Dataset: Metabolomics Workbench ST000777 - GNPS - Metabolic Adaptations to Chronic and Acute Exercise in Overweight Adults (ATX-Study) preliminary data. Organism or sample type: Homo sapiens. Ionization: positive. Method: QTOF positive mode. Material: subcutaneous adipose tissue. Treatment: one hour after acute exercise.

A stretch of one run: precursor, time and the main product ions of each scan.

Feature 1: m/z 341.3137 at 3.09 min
57.0710 / 213
59.0639 / 651
73.0345 / 121
88.1142 / 265
152.0618 / 1044
165.0714 / 816
166.0754 / 727
167.0848 / 1459
183.0904 / 573
185.0916 / 576
211.0959 / 2254
215.0246 / 1448
229.0552 / 1601
282.1502 / 237
323.2256 / 10000

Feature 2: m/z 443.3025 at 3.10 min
309.2120 / 2722
323.2259 / 10000
341.2309 / 339
383.2478 / 1895
383.2701 / 965
443.3033 / 145

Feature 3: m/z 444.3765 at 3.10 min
57.0710 / 142
177.1061 / 499
309.2096 / 1814
310.2167 / 3562
315.1793 / 2283
323.2225 / 3636
324.2290 / 10000
327.2140 / 509
383.2815 / 367
384.2394 / 1746
384.2660 / 2180
384.2816 / 1562
427.3009 / 4321
444.3764 / 2075

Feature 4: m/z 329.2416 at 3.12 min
74.0325 / 163
80.9741 / 415
98.9845 / 3997
99.0067 / 94
174.9952 / 2246
176.9893 / 1055
250.9998 / 806
252.9995 / 2070
270.1513 / 78
312.1694 / 1509
329.2433 / 10000

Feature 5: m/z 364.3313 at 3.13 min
57.0719 / 737
71.0863 / 250
85.0972 / 219
96.0864 / 291
99.1191 / 118
109.1044 / 186
150.0249 / 473
192.0717 / 165
254.2533 / 284
255.2592 / 1688
273.2642 / 294
281.1614 / 448
285.2727 / 1304
322.2060 / 107
323.2300 / 1571
328.2949 / 430
328.3031 / 323
329.2953 / 10000
346.2115 / 331
347.3099 / 5259
364.3338 / 2081

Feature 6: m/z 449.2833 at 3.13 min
59.0638 / 1895
315.2352 / 1179
367.2670 / 3113
367.2825 / 3816
389.2646 / 1310
449.2892 / 10000

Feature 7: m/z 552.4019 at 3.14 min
83.0833 / 312
100.1113 / 1725
132.1393 / 98
281.0380 / 287
327.2943 / 1935
435.2935 / 536
445.0029 / 181
453.2990 / 729
457.0586 / 183
552.3970 / 10000

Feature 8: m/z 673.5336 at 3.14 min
315.2412 / 112
329.2415 / 10000
367.2816 / 1556
389.2639 / 380
548.0201 / 172
613.4972 / 283
613.5276 / 121
673.5347 / 5835

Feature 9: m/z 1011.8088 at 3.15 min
309.2093 / 776
383.2447 / 275
401.2577 / 216
635.4876 / 309
653.5002 / 346
667.5173 / 10000
727.5388 / 1211
1011.8079 / 9019

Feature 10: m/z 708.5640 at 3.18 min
238.1509 / 937
256.1937 / 648
309.2013 / 534
309.2183 / 979
318.2094 / 722
323.2250 / 818
327.2765 / 366
346.3062 / 1130
362.3214 / 963
363.3322 / 386
364.2726 / 10000
364.7730 / 1353
401.2560 / 608
536.4101 / 4554
536.4294 / 1138
536.9183 / 234
607.4830 / 1247
664.4524 / 783

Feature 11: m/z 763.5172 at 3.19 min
309.2114 / 2793
365.2381 / 198
383.2453 / 1238
401.2584 / 1011
401.2801 / 138
419.2074 / 272
419.2319 / 953
443.2584 / 145
475.2915 / 413
475.3033 / 413
616.1812 / 86
616.4083 / 128
635.4730 / 695
635.5015 / 1191
653.5039 / 2058
690.4656 / 724
703.4235 / 274
727.5407 / 2876
727.5891 / 279
763.5135 / 10000

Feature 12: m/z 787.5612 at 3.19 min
309.2091 / 1729
367.2817 / 527
383.2434 / 372
401.2594 / 278
443.2619 / 10000
475.2740 / 196
635.4993 / 301
653.5123 / 585
667.4893 / 157
667.5228 / 151
727.4442 / 157
727.5365 / 2488
787.5540 / 6982

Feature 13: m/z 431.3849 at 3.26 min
73.0304 / 700
88.1133 / 337
102.1282 / 1398
103.1343 / 416
163.1517 / 262
228.1908 / 1548
244.1843 / 4001
343.0189 / 759
414.3552 / 1251
431.3813 / 10000

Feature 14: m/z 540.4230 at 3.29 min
83.0840 / 113
88.1134 / 10000
210.1505 / 180
324.2233 / 224
372.9711 / 300
415.0263 / 1012
480.1891 / 817
480.2119 / 3061
480.2880 / 817
481.2257 / 817
482.2232 / 273
489.0598 / 275
523.0942 / 1420
523.3960 / 284

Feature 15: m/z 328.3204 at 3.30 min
73.0273 / 5705
88.1151 / 2853
89.0617 / 4284
98.9843 / 6910
101.1068 / 470
133.0838 / 1579
174.9919 / 4946
177.1051 / 622
205.1149 / 2008
269.1107 / 767
283.1743 / 10000
311.1537 / 2473
311.1768 / 9479
328.3216 / 4660

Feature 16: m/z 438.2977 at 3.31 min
113.0008 / 1354
133.0861 / 148
169.0252 / 6953
169.0491 / 167
256.9644 / 206
421.2715 / 10000
438.2991 / 3853

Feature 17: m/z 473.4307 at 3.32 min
88.1127 / 2230
316.1725 / 2901
413.2704 / 10000
473.4257 / 1859

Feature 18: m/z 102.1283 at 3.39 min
53.0069 / 54
60.0470 / 3162
60.0834 / 2300
102.1283 / 10000

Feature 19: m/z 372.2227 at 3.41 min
73.0303 / 276
88.1194 / 303
89.0609 / 228
128.9479 / 183
133.0872 / 1488
177.1138 / 1503
327.1997 / 5669
355.0940 / 912
355.1159 / 2106
355.1989 / 7056
372.2208 / 10000

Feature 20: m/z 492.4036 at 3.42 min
100.1086 / 286
101.1211 / 216
102.1289 / 10000
149.0262 / 291
307.1065 / 752
363.1729 / 1136
419.2276 / 390
419.2368 / 293
475.2992 / 1284
492.3994 / 6250

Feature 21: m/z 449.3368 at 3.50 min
59.0633 / 4036
282.8876 / 77
282.9434 / 103
328.9456 / 111
389.0694 / 210
405.0134 / 184
449.3361 / 10000

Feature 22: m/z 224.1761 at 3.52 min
73.0350 / 862
133.0885 / 582
140.0794 / 398
140.1136 / 597
141.0994 / 1048
141.1346 / 200
150.0226 / 360
164.1165 / 1506
165.0537 / 216
165.1117 / 216
182.1209 / 1134
182.1356 / 2380
189.0701 / 231
207.0813 / 242
207.0882 / 1693
207.1178 / 484
224.1749 / 10000

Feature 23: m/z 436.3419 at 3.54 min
71.0897 / 115
88.1137 / 188
113.1303 / 191
149.0239 / 3894
167.0306 / 972
213.9351 / 84
261.1509 / 417
267.0249 / 328
271.9670 / 461
279.1574 / 359
327.0396 / 570
332.0360 / 157
353.2065 / 283
376.2888 / 500
391.2823 / 5840
391.9685 / 170
419.2221 / 235
419.3833 / 59
436.3428 / 10000

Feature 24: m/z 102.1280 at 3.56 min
57.0746 / 51
58.0697 / 141
60.0476 / 3076
60.0839 / 2203
102.1293 / 10000

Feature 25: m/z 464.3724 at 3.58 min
73.0473 / 251
74.0994 / 2900
74.1075 / 1051
88.1155 / 688
147.0652 / 1244
165.0870 / 1349
167.0736 / 379
223.0518 / 438
223.0642 / 875
324.9950 / 528
341.0160 / 2527
343.9422 / 544
381.2556 / 572
415.0464 / 597
429.0627 / 607
429.0950 / 6777
429.3814 / 607
447.0819 / 1240
447.1117 / 2118
447.2743 / 2067
447.3053 / 2067
464.3672 / 10000

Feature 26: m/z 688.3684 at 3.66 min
105.0689 / 586
111.0481 / 214
119.0566 / 139
129.0536 / 144
133.0814 / 117
153.0001 / 126
179.0140 / 272
203.0865 / 580
219.0856 / 150
247.0913 / 80
285.1684 / 987
299.1201 / 176
343.0042 / 282
381.1960 / 298
391.1950 / 100
391.2849 / 402
395.2070 / 328
431.2303 / 3062
483.1704 / 447
483.1967 / 670
503.3077 / 228
511.2321 / 345
511.2481 / 230
533.2674 / 117
549.2623 / 774
549.2893 / 595
551.2825 / 4207
628.1481 / 255
671.3444 / 7275
688.3646 / 10000

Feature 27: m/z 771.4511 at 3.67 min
84.0836 / 72
100.1139 / 314
101.1144 / 345
381.2998 / 172
413.2660 / 1875
414.2299 / 320
549.2700 / 368
711.2104 / 942
711.2470 / 209
771.4467 / 10000

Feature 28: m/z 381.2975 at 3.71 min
59.0631 / 336
84.0825 / 55
100.1091 / 241
102.1262 / 350
130.9346 / 69
142.0900 / 72
154.9304 / 975
156.9467 / 264
172.9415 / 2793
172.9756 / 79
172.9835 / 238
214.9871 / 1812
215.0292 / 88
216.9594 / 887
216.9817 / 355
233.0056 / 575
259.0019 / 194
260.9100 / 292
260.9309 / 97
260.9597 / 2092
276.9890 / 501
320.8235 / 108
320.9416 / 648
320.9815 / 540
381.2957 / 10000

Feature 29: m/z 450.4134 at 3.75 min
59.0629 / 10000
60.0576 / 328
60.0677 / 310
60.0830 / 1568
88.1141 / 353
89.0613 / 178
127.0739 / 1272
149.0233 / 1120
151.0889 / 231
266.9995 / 1230
267.0422 / 461
279.1563 / 472
311.9956 / 665
341.0547 / 1217
341.0679 / 1521
347.3200 / 5172
367.1961 / 631
391.2844 / 2979
408.2637 / 570
433.3804 / 1665
433.4027 / 441
450.4156 / 3295

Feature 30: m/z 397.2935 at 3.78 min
59.0591 / 547
88.1107 / 445
88.1178 / 1854
173.0425 / 2805
256.9602 / 634
285.1782 / 1201
337.0597 / 435
337.2295 / 1741
397.2911 / 10000

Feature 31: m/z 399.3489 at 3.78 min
59.0656 / 305
88.1152 / 745
101.0989 / 665
199.0733 / 1867
234.9863 / 1825
252.1261 / 630
256.9622 / 5798
299.1660 / 2022
338.9671 / 8929
399.3448 / 10000

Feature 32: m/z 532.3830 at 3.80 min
141.1353 / 518
515.3575 / 3528
532.3880 / 10000

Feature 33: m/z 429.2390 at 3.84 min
88.1144 / 215
103.1280 / 58
271.1521 / 94
272.1606 / 378
308.9581 / 1174
368.9901 / 220
429.2405 / 10000

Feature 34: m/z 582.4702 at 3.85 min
88.1097 / 2083
88.1162 / 1562
413.2569 / 398
413.2713 / 796
582.4732 / 10000

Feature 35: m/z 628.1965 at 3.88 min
73.0501 / 515
207.0333 / 1736
223.0593 / 2117
223.0705 / 630
241.0742 / 187
267.0001 / 1577
267.0239 / 197
281.0510 / 2224
297.0804 / 1455
341.0164 / 2004
355.0667 / 10000
371.1039 / 8364
417.9548 / 247
429.0720 / 375
429.0903 / 999
445.1134 / 1908
445.1317 / 1018
593.1616 / 1322
611.1688 / 1639
628.2041 / 2418

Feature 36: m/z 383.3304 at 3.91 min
81.0731 / 111
88.1134 / 251
89.1155 / 78
130.9337 / 942
158.9494 / 78
160.9370 / 105
172.9798 / 623
174.9243 / 191
174.9366 / 109
180.9848 / 111
190.9912 / 427
194.9290 / 86
199.1520 / 116
200.9355 / 175
216.9651 / 273
218.9146 / 244
218.9439 / 411
218.9682 / 244
234.9850 / 552
256.9606 / 99
260.9933 / 299
262.9491 / 267
271.1481 / 136
278.9622 / 241
278.9717 / 241
279.0146 / 103
296.1588 / 177
301.1456 / 107
322.9672 / 555
322.9872 / 2128
323.2278 / 518
324.1554 / 148
325.2795 / 149
339.0085 / 1043
365.2765 / 157
383.3291 / 10000

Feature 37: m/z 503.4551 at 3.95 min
84.0827 / 230
123.1150 / 649
323.2121 / 1252
383.2543 / 164
430.3707 / 289
503.4531 / 10000

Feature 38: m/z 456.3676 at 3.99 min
203.1726 / 1287
315.3009 / 534
333.3175 / 8594
351.3206 / 4512
361.2983 / 858
439.3456 / 10000

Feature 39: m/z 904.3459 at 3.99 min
650.2102 / 132
651.2138 / 104
690.2415 / 151
691.2425 / 128
768.2878 / 330
769.2903 / 577
808.3207 / 165
809.3248 / 446
885.3627 / 193
886.3654 / 1221
887.3691 / 10000
888.3716 / 289

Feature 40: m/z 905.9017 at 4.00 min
651.2106 / 159
689.2398 / 130
690.2379 / 136
691.2404 / 206
692.2448 / 275
767.3050 / 112
768.2858 / 274
769.2968 / 444
770.2952 / 629
807.3188 / 205
808.3185 / 261
809.3257 / 158
810.3251 / 476
885.3654 / 2439
886.3639 / 4224
887.3678 / 1851
888.3732 / 10000
889.3746 / 1998
902.3932 / 102
903.4034 / 215
